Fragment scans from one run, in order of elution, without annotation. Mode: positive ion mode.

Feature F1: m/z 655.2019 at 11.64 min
m/e;relative abundance
395.2530;0.62
410.2585;0.51
424.2713;0.60
453.2952;0.47
460.3035;0.55
467.3114;0.50
477.2984;0.47
496.3289;0.60
525.3478;0.55
641.4258;0.49
652.4420;1.00
652.6854;0.82
652.9402;0.78
653.1885;0.85

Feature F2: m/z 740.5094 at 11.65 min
m/e;relative abundance
117.0959;0.03
409.2698;0.04
431.2799;0.04
433.2794;0.04
438.2903;0.04
447.2928;0.04
460.3041;0.04
467.3099;0.04
489.3235;0.04
496.3316;0.04
518.3438;0.04
723.4894;0.03
737.5015;0.04
740.5091;1.00

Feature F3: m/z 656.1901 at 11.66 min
m/e;relative abundance
133.0896;0.04
395.2535;0.04
424.2708;0.05
447.2909;0.04
453.2957;0.04
467.3136;0.05
482.3145;0.05
496.3311;0.05
525.3445;0.05
526.3482;0.04
569.3766;0.05
652.6889;0.06
653.1898;0.04
656.1900;1.00

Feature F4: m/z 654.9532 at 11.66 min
m/e;relative abundance
403.2542;0.63
424.2773;0.68
431.2756;0.64
447.2919;0.65
489.3202;0.63
490.3116;0.64
511.3354;0.68
525.3524;0.79
526.3499;1.00
554.3677;0.68
583.3922;0.61
651.4301;0.97
652.4308;0.78
653.4337;0.69

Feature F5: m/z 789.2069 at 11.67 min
m/e;relative abundance
117.0941;0.05
388.2474;0.03
409.2735;0.04
417.2650;0.05
438.2923;0.03
446.2894;0.03
475.3092;0.05
533.3514;0.05
591.3882;0.03
725.5029;0.03
740.1730;0.04
740.5046;0.05
740.8448;0.03
789.2076;1.00

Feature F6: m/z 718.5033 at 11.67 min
m/e;relative abundance
117.0954;0.71
175.1365;0.53
380.2486;0.52
389.2521;0.68
409.2709;0.78
438.2903;0.82
447.2939;1.00
467.3116;0.74
496.3308;0.70
505.3346;0.69
525.3547;0.54
563.3774;0.79
621.4186;0.66
679.4616;0.74

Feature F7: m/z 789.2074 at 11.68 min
m/e;relative abundance
117.0960;0.04
175.1364;0.05
409.2696;0.04
446.2870;0.05
447.2939;0.05
467.3114;0.04
475.3072;0.04
504.3289;0.05
505.3333;0.04
533.3470;0.05
621.4190;0.04
725.8347;0.04
740.5089;0.05
789.2082;1.00

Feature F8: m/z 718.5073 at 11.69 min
m/e;relative abundance
117.0947;0.87
175.1373;0.66
380.2483;0.62
389.2526;0.84
409.2694;0.94
438.2897;1.00
447.2950;0.97
467.3117;0.95
496.3328;0.70
505.3367;0.98
525.3544;0.67
563.3782;0.83
621.4184;0.78
679.4598;0.88

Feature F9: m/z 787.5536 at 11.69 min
m/e;relative abundance
117.0954;1.00
175.1375;0.60
233.1783;0.54
417.2641;0.55
438.2866;0.53
446.2880;0.57
447.2987;0.54
467.3118;0.56
475.3064;0.69
504.3328;0.56
533.3492;0.60
621.4182;0.56
740.5057;0.71
740.8469;0.56

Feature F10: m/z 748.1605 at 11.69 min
m/e;relative abundance
725.4990;0.81
725.8334;1.00
726.1678;0.69
726.5035;0.36
726.8350;0.15
727.1732;0.05
744.5042;0.07
744.8362;0.09
745.1767;0.09
745.5078;0.04
745.8470;0.04

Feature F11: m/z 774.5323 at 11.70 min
m/e;relative abundance
117.0962;0.05
395.2541;0.05
438.2899;0.05
453.2953;0.06
467.3155;0.05
482.3149;0.05
511.3393;0.04
540.3568;0.04
725.5001;0.12
725.8329;0.14
726.1706;0.10
726.5051;0.04
755.1876;0.04
774.5330;1.00

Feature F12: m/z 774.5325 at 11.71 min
m/e;relative abundance
117.0952;0.05
409.2708;0.04
438.2912;0.04
447.2927;0.04
453.2969;0.05
467.3102;0.05
482.3187;0.05
496.3339;0.04
679.4662;0.04
725.5012;0.10
725.8342;0.11
726.1732;0.09
726.5079;0.05
774.5327;1.00

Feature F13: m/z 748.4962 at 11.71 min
m/e;relative abundance
725.4990;0.91
725.8358;1.00
726.1679;0.70
726.5032;0.35
726.8361;0.18
727.1729;0.05
744.8383;0.11
745.1766;0.11
745.5131;0.08
745.8555;0.05

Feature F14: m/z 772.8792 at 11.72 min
m/e;relative abundance
117.0952;0.34
175.1380;0.40
424.2732;0.35
438.2899;0.37
467.3117;0.36
511.3400;0.36
540.3591;0.45
679.4570;0.35
725.4987;0.86
725.8373;1.00
726.1651;0.68
737.5046;0.40
769.8553;0.42
770.1965;0.34

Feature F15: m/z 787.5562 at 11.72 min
m/e;relative abundance
117.0952;1.00
157.1267;0.59
175.1371;0.76
446.2860;0.76
447.2928;0.90
475.3056;0.73
496.3364;0.62
504.3307;0.77
505.3395;0.65
621.4185;0.73
637.4134;0.60
679.4619;0.62
737.5045;0.70
753.4978;0.61

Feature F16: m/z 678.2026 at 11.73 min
m/e;relative abundance
117.0964;0.11
133.0899;0.08
175.1356;0.08
389.2567;0.07
409.2719;0.07
424.2759;0.07
438.2905;0.08
467.3070;0.10
491.3133;0.07
496.8343;0.09
525.3538;0.07
612.4140;0.08
675.4457;0.11
678.2062;1.00

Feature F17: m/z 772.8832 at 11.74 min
m/e;relative abundance
117.0955;0.50
175.1376;0.40
409.2694;0.38
424.2740;0.44
438.2892;0.48
447.2961;0.39
467.3156;0.38
482.3165;0.43
511.3383;0.40
540.3587;0.50
679.4604;0.41
725.4991;0.85
725.8325;1.00
726.1711;0.60

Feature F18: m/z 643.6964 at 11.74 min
m/e;relative abundance
438.2831;0.32
446.2892;0.30
467.3124;0.32
496.3323;0.31
511.3392;0.38
518.3461;0.37
526.3400;0.32
555.3655;0.35
569.3717;0.30
640.4153;0.73
640.9137;1.00
641.4179;0.81
641.6849;0.58
641.9373;0.44

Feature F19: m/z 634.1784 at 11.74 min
m/e;relative abundance
90.9821;0.06
158.9696;0.17
175.1369;0.04
226.9554;0.43
417.2605;0.06
438.2854;0.03
521.3222;0.04
598.4056;0.03
630.6730;0.09
630.9283;0.04
631.1799;0.05
631.4031;0.16
632.4139;0.08
634.1803;1.00

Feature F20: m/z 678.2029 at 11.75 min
m/e;relative abundance
99.0857;0.08
117.0957;0.12
175.1362;0.09
389.2517;0.10
409.2681;0.09
438.2907;0.09
447.2928;0.12
496.3338;0.09
525.3556;0.10
554.3703;0.14
583.3963;0.11
611.3633;0.08
675.4457;0.09
678.2088;1.00

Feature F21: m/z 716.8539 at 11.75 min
m/e;relative abundance
117.0954;0.38
175.1372;0.31
409.2692;0.41
438.2927;0.47
447.2943;0.34
467.3110;0.42
496.3312;0.41
505.3385;0.33
525.3525;0.28
679.4595;0.33
714.4790;0.62
714.7296;1.00
714.9796;0.95
715.2322;0.50

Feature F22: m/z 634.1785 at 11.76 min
m/e;relative abundance
90.9811;0.04
158.9680;0.12
226.9540;0.21
409.2731;0.05
467.3100;0.04
475.3033;0.04
490.3174;0.05
496.3358;0.06
511.3399;0.04
547.3632;0.04
630.6774;0.07
631.4019;0.13
632.4122;0.05
634.1786;1.00

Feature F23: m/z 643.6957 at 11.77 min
m/e;relative abundance
186.1297;0.41
409.2700;0.56
438.2844;0.52
467.3073;0.66
489.3241;0.41
512.3260;0.38
518.3467;0.44
525.3549;0.45
541.3438;0.39
640.4151;1.00
640.9138;0.95
641.4246;0.76
641.6828;0.39
641.9343;0.46

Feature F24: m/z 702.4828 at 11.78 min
m/e;relative abundance
133.0913;0.35
175.1356;0.31
226.9543;1.00
409.2735;0.41
438.2947;0.32
467.3140;0.38
533.3480;0.35
681.9621;0.31
698.9573;0.47
699.4593;0.42
699.9641;0.64
700.4688;0.59
700.7175;0.36
702.4856;0.60

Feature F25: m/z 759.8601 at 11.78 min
m/e;relative abundance
117.0953;0.06
409.2704;0.05
438.2941;0.06
460.3058;0.05
467.3116;0.07
489.3235;0.06
496.3329;0.04
518.3445;0.07
547.3665;0.05
723.4878;0.05
740.1760;0.15
740.5103;0.18
740.8462;0.08
759.8583;1.00

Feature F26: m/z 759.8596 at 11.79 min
m/e;relative abundance
117.0957;0.05
402.2639;0.04
431.2849;0.07
447.2988;0.04
460.3056;0.04
467.3140;0.06
489.3273;0.05
518.3469;0.05
525.3549;0.04
737.5038;0.04
740.1771;0.13
740.5106;0.11
740.8489;0.07
759.8588;1.00

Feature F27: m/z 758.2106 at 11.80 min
m/e;relative abundance
175.1361;0.42
402.2615;0.39
431.2830;0.45
438.2903;0.45
496.3314;0.41
518.3475;0.41
737.5063;0.39
740.1804;0.57
740.5103;0.55
754.8546;0.72
755.1879;1.00
755.5207;0.79
755.8620;0.39
756.4991;0.38

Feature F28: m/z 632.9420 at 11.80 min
m/e;relative abundance
90.9792;0.17
158.9686;0.44
226.9564;1.00
431.2827;0.24
438.2889;0.18
447.2971;0.13
453.2991;0.12
467.3087;0.21
496.3334;0.13
497.3262;0.13
525.3544;0.12
630.9220;0.18
631.1862;0.20
631.4088;0.54

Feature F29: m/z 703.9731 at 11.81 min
m/e;relative abundance
115.0803;0.10
158.9700;0.13
175.1373;0.08
226.9556;0.34
389.2496;0.08
431.2838;0.11
438.2933;0.11
467.3098;0.10
496.3293;0.10
525.3528;0.09
525.8599;0.09
563.3612;0.09
621.4127;0.10
703.9747;1.00

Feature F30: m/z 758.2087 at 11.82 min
m/e;relative abundance
117.0957;0.80
409.2706;0.91
431.2827;0.81
460.3031;0.73
467.3130;1.00
489.3217;0.73
496.3332;0.69
518.3470;0.74
547.3660;0.64
740.5125;0.79
754.8542;0.86
755.1888;0.97
755.5231;0.78
756.4988;0.68

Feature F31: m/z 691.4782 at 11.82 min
m/e;relative abundance
117.0956;0.42
226.9561;0.49
431.2867;0.37
447.2925;0.42
489.3247;0.36
496.3335;0.49
525.3508;0.39
533.3525;0.36
569.3820;0.37
599.3903;0.38
670.9577;0.48
689.2133;0.64
689.4575;1.00
691.4752;0.75

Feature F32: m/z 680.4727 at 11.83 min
m/e;relative abundance
175.1381;0.15
409.2754;0.15
496.3324;0.16
505.3369;0.16
554.3744;0.16
666.9521;0.19
677.4124;0.69
677.7070;0.15
677.9570;0.87
678.2064;1.00
678.4547;0.76
678.7107;0.54
678.9572;0.30
680.4708;0.45

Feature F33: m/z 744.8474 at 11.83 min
m/e;relative abundance
409.2720;0.10
438.2923;0.11
467.3105;0.12
496.3329;0.07
525.3566;0.08
563.3782;0.07
725.5021;0.55
725.8348;0.62
726.1702;0.32
726.5037;0.15
737.5068;0.08
741.1802;0.19
741.5138;0.12
744.8483;1.00

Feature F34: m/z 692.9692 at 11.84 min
m/e;relative abundance
117.0951;0.09
226.9541;0.06
417.2686;0.07
438.2917;0.07
446.2911;0.06
453.2984;0.07
467.3101;0.06
483.3105;0.06
511.3372;0.06
533.3450;0.06
554.3716;0.07
569.3826;0.06
689.4573;0.10
692.9680;1.00

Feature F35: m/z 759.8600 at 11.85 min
m/e;relative abundance
117.0957;0.03
402.2640;0.04
409.2669;0.04
431.2833;0.04
438.2906;0.05
447.2985;0.04
460.3062;0.04
467.3123;0.05
489.3265;0.04
496.3340;0.04
518.3459;0.04
679.4642;0.04
737.5035;0.04
759.8593;1.00

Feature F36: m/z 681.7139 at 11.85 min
m/e;relative abundance
133.0885;0.05
417.2656;0.05
446.2918;0.06
475.3080;0.05
562.3694;0.05
642.4343;0.05
667.1927;0.05
677.9570;0.05
678.2083;0.11
678.4242;0.08
678.4537;0.10
678.7053;0.13
678.9597;0.05
681.7103;1.00

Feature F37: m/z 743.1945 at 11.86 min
m/e;relative abundance
117.0958;0.15
438.2915;0.14
447.2965;0.15
467.3118;0.18
496.3337;0.14
725.5035;0.38
725.8351;0.37
726.1704;0.15
737.5031;0.17
740.1776;0.78
740.5114;1.00
740.8453;0.69
741.1818;0.37
741.5159;0.18

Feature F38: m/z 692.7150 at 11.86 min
m/e;relative abundance
87.0486;0.05
117.0970;0.07
186.1290;0.05
409.2658;0.05
467.3069;0.06
496.3302;0.06
511.3359;0.06
525.3556;0.05
554.3740;0.05
583.3970;0.06
605.4077;0.05
689.4626;0.11
690.4484;0.05
692.7164;1.00

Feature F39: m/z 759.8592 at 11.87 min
m/e;relative abundance
409.2722;0.05
431.2831;0.05
433.2821;0.04
438.2929;0.04
447.2971;0.04
460.3058;0.05
467.3152;0.04
489.3264;0.05
496.3347;0.04
518.3470;0.04
525.3533;0.04
547.3665;0.04
723.4911;0.04
759.8598;1.00

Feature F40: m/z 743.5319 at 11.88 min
m/e;relative abundance
409.2710;0.24
438.2935;0.30
447.2963;0.24
467.3109;0.26
496.3337;0.28
679.4656;0.24
725.5013;0.46
725.8376;0.37
726.1741;0.25
737.5062;0.29
740.1774;0.66
740.5099;1.00
740.8459;0.58
741.1838;0.35

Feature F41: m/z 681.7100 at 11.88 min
m/e;relative abundance
389.2490;0.04
438.2937;0.05
446.2892;0.04
447.2937;0.04
467.3137;0.04
526.3451;0.04
554.3732;0.05
555.3664;0.04
678.2067;0.06
678.4473;0.08
678.7112;0.06
678.9573;0.04
679.4639;0.06
681.7110;1.00

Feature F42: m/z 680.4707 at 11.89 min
m/e;relative abundance
117.0961;0.27
438.2916;0.24
461.2919;0.22
467.3080;0.22
468.3053;0.28
504.3307;0.34
526.3465;0.32
677.4100;1.00
677.9562;0.51
678.2136;0.50
678.4186;0.60
678.4590;0.45
678.7075;0.32
680.4680;0.81

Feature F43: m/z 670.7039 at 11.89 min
m/e;relative abundance
226.9544;0.05
388.2484;0.04
468.3026;0.04
475.3059;0.05
526.3500;0.05
533.3486;0.06
656.4479;0.05
666.9549;0.04
667.2001;0.24
667.4495;0.20
667.7001;0.09
667.9550;0.06
668.1998;0.05
670.7047;1.00

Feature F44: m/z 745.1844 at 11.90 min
m/e;relative abundance
380.2507;0.05
389.2552;0.05
409.2702;0.06
438.2903;0.08
447.2960;0.07
467.3128;0.10
496.3340;0.07
525.3553;0.06
621.4232;0.06
679.4634;0.05
725.5029;0.08
725.8344;0.08
737.5062;0.07
745.1840;1.00

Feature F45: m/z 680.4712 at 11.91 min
m/e;relative abundance
388.2460;0.28
446.2858;0.25
453.2974;0.29
496.3339;0.27
525.3507;0.28
620.4104;0.30
677.4145;0.99
677.7200;0.26
677.9580;0.38
678.2099;0.74
678.4147;0.52
678.4548;0.49
678.7029;0.26
680.4661;1.00

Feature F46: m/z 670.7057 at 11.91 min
m/e;relative abundance
388.2473;0.04
424.2692;0.04
453.2943;0.04
482.3128;0.04
511.3360;0.04
519.3382;0.04
540.3586;0.05
656.1960;0.04
667.1996;0.14
667.4513;0.15
667.7001;0.09
667.9583;0.04
668.4449;0.04
670.7031;1.00

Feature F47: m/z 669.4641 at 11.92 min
m/e;relative abundance
158.9699;0.18
226.9556;0.71
439.2790;0.19
482.3206;0.19
665.9564;0.53
666.2128;0.95
666.4600;1.00
666.7094;0.59
666.9533;0.77
667.1226;0.21
667.2019;1.00
667.4487;0.90
667.6996;0.44
667.9600;0.21

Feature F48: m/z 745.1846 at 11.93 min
m/e;relative abundance
380.2507;0.06
389.2547;0.05
409.2719;0.08
438.2927;0.08
447.2963;0.06
467.3147;0.09
467.8150;0.04
496.3333;0.07
505.3388;0.06
525.3550;0.07
621.4211;0.04
679.4650;0.06
737.5062;0.07
745.1852;1.00

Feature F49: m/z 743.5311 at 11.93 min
m/e;relative abundance
117.0960;0.63
389.2531;0.57
409.2701;0.76
438.2930;1.00
447.2969;0.78
467.3133;1.00
496.3347;0.95
505.3387;0.65
525.3539;0.71
563.3795;0.56
621.4230;0.59
679.4634;0.75
737.5056;0.87
740.5093;0.94

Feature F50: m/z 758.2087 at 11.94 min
m/e;relative abundance
175.1374;0.72
402.2637;0.71
409.2697;0.72
431.2836;0.83
438.2935;0.67
447.2940;0.68
460.3051;0.99
467.3131;1.00
489.3236;0.76
518.3469;0.69
525.3546;0.69
547.3665;0.72
679.4613;0.76
737.5065;0.81

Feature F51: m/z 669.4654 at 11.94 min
m/e;relative abundance
117.0954;0.20
158.9691;0.23
226.9553;0.36
453.2969;0.17
504.3271;0.15
665.9615;0.43
666.2115;0.91
666.4607;1.00
666.7067;0.70
666.7667;0.17
666.9552;0.80
667.1971;0.70
667.4515;0.66
667.7015;0.22

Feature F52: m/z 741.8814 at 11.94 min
m/e;relative abundance
117.0963;0.56
380.2510;0.64
389.2549;0.55
409.2718;0.78
438.2917;0.95
447.2963;0.63
467.3140;1.00
496.3329;0.70
505.3381;0.61
525.3553;0.70
554.3755;0.58
621.4208;0.53
679.4651;0.65
737.5073;0.78

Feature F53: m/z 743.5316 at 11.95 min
m/e;relative abundance
380.2502;0.59
389.2533;0.58
409.2713;0.80
438.2921;0.84
447.2964;0.78
467.3125;1.00
496.3330;0.81
505.3386;0.69
525.3553;0.61
563.3809;0.56
621.4202;0.65
679.4632;0.75
737.5067;0.86
740.5057;0.68

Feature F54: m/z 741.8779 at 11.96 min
m/e;relative abundance
380.2500;0.56
389.2542;0.56
409.2702;0.84
438.2920;1.00
447.2956;0.57
467.3126;0.94
496.3332;0.80
505.3359;0.56
525.3538;0.69
554.3760;0.51
563.3798;0.51
621.4218;0.62
679.4627;0.63
737.5062;0.71

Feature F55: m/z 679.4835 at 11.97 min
m/e;relative abundance
157.1273;0.25
409.2714;0.31
438.2904;0.33
447.2977;0.34
467.3121;0.43
496.3328;0.43
496.8359;0.24
505.3354;0.30
525.3538;0.36
554.3763;0.29
659.4382;0.30
659.6974;0.36
659.9484;0.34
677.4137;1.00

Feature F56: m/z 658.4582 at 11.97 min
m/e;relative abundance
117.0965;0.16
226.9549;0.14
409.2692;0.18
453.2976;0.24
496.3314;0.14
511.3364;0.22
525.8621;0.18
555.3721;0.14
655.9438;0.70
656.1373;0.14
656.1927;1.00
656.4429;0.75
656.6970;0.45
656.9339;0.22

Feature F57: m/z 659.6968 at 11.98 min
m/e;relative abundance
117.0957;0.05
395.2539;0.04
446.2879;0.04
447.2937;0.04
453.2952;0.05
467.3119;0.06
496.3330;0.04
533.3419;0.04
554.3723;0.04
656.1908;0.18
656.4402;0.09
656.6935;0.07
656.9426;0.05
659.6953;1.00

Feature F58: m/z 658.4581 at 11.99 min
m/e;relative abundance
117.0975;0.15
410.2650;0.15
424.2738;0.24
438.2920;0.20
505.3336;0.17
511.3453;0.18
526.3390;0.17
540.8615;0.15
555.3606;0.15
655.9405;0.72
656.1903;1.00
656.4426;0.89
656.6974;0.52
656.9471;0.18

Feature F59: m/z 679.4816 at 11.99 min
m/e;relative abundance
380.2477;0.36
389.2548;0.28
409.2673;0.31
438.2913;0.43
447.2899;0.31
467.3098;0.39
496.3337;0.30
525.3516;0.36
554.3726;0.29
583.3928;0.38
659.4420;0.49
659.6923;0.57
659.9508;0.50
677.4105;1.00

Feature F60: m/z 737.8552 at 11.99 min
m/e;relative abundance
117.0956;0.73
175.1367;0.69
389.2535;0.64
409.2701;0.79
438.2906;0.94
447.2960;0.89
467.3112;1.00
496.3307;0.70
505.3385;0.74
525.3532;0.77
554.3719;0.50
563.3782;0.73
621.4222;0.65
679.4604;0.75

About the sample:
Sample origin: Mus musculus
Instrument: impact
Preparation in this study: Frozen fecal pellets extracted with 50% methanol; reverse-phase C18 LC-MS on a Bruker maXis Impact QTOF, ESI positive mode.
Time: day 21 post-infection
Method: LC-MS C18 positive ESI, maXis Impact
Material: feces
Health: Chagas disease (infected)
Treatment: Trypanosoma cruzi infection (CL+Luc)
Latitude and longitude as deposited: 32.84 N, 117.26 W
Extract: 50% methanol
Infection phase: post
MassIVE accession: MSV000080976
